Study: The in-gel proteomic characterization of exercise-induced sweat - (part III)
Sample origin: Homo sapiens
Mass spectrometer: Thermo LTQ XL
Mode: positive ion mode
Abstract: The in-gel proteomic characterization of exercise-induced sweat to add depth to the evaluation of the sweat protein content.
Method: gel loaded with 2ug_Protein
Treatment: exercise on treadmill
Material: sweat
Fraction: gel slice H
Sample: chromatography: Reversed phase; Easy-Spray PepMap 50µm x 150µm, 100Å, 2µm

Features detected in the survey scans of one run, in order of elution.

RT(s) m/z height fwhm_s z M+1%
443 375.094 4.8e2 46 - -
443 467.100 4.1e2 41 - -
448 454.867 7.9e2 14 - -
450 615.138 7.8e2 18 - -
450 541.119 7.5e2 76 - -
450 452.870 6.5e2 18 - -
459 581.117 4.3e2 80 - -
467 598.852 1.1e3 48 - -
467 639.862 8.0e2 62 - -
467 379.393 7.2e2 58 - -
467 874.203 6.5e2 88 - -
475 446.917 9.0e2 168 - -
475 755.246 8.8e2 226 - -
475 542.872 7.9e2 103 - -
475 375.094 5.7e2 94 - -
482 481.876 1.2e3 71 - -
482 463.865 5.1e2 79 - -
490 594.882 7.3e2 152 - -
490 533.853 6.8e2 127 - -
498 492.051 8.5e2 218 - -
498 446.891 6.9e2 48 - -
498 873.200 6.0e2 144 - -
498 484.849 4.3e2 40 - -
506 578.882 8.6e2 96 - -
515 488.881 8.8e2 201 - -
515 380.968 7.6e2 210 - -
515 355.048 6.1e2 76 - -
520 577.846 7.3e2 55 - -
520 607.883 6.7e2 218 - -
520 801.183 5.5e2 55 - -
520 426.901 5.2e2 32 - -
520 590.864 4.7e2 32 - -
520 856.800 4.7e2 71 - -
524 571.882 2.8e3 127 - -
524 376.907 8.6e2 186 - -
524 421.855 8.1e2 144 - -
524 1038.272 8.1e2 114 - -
524 576.887 6.3e2 127 - -
524 492.861 6.0e2 94 - -
530 383.918 6.2e2 79 - -
538 471.987 1.6e3 210 - -
538 485.836 1.1e3 211 - -
538 455.876 5.8e2 156 - -
538 493.871 4.0e2 97 - -
546 459.884 6.0e2 40 - -
546 393.408 5.9e2 211 - -
546 382.879 5.6e2 96 - -
546 875.748 5.5e2 31 - -
554 682.229 8.3e2 201 - -
554 366.883 8.1e2 226 - -
554 395.349 6.9e2 194 - -
554 428.918 6.3e2 136 - -
554 391.893 5.6e2 128 - -
554 630.884 4.2e2 48 - -
561 578.831 1.7e3 241 - -
561 439.875 1.0e3 71 - -
561 601.207 9.8e2 122 - -
561 354.889 9.5e2 79 - -
561 442.983 8.7e2 105 - -
561 508.852 8.5e2 138 - -
561 468.880 6.6e2 127 - -
561 731.836 4.7e2 45 - -
561 373.322 4.5e2 145 - -
569 556.975 1.6e3 178 - -
569 504.863 8.0e2 70 - -
569 433.887 7.7e2 164 - -
569 493.013 7.6e2 129 - -
569 852.783 4.8e2 105 - -
569 634.823 4.5e2 90 - -
578 395.847 1.1e3 148 - -
578 379.392 5.3e2 97 - -
586 565.924 1.7e3 249 - -
586 684.872 1.7e3 218 - -
586 1039.268 7.6e2 274 - -
586 860.789 7.4e2 144 - -
586 669.173 6.8e2 152 - -
594 449.877 1.2e3 203 - -
594 516.887 8.7e2 33 - -
594 523.254 7.7e2 226 - -
594 458.873 7.1e2 104 - -
594 636.789 5.7e2 81 - -
602 412.871 1.0e3 226 - -
602 363.021 5.9e2 107 - -
602 358.903 5.3e2 65 - -
602 502.839 4.7e2 74 - -
602 517.159 4.3e2 73 - -
611 602.792 1.4e3 176 - -
611 590.935 9.5e2 226 - -
611 384.895 7.9e2 168 - -
611 692.951 6.8e2 146 - -
611 499.858 5.6e2 65 - -
611 772.765 4.0e2 58 - -
619 649.785 1.2e3 226 - -
619 623.190 9.1e2 144 - -
619 492.860 8.1e2 66 - -
619 484.829 5.9e2 170 - -
619 1040.269 5.5e2 74 - -
619 449.112 4.5e2 57 - -
627 719.862 1.1e3 226 - -
627 479.899 7.2e2 105 - -
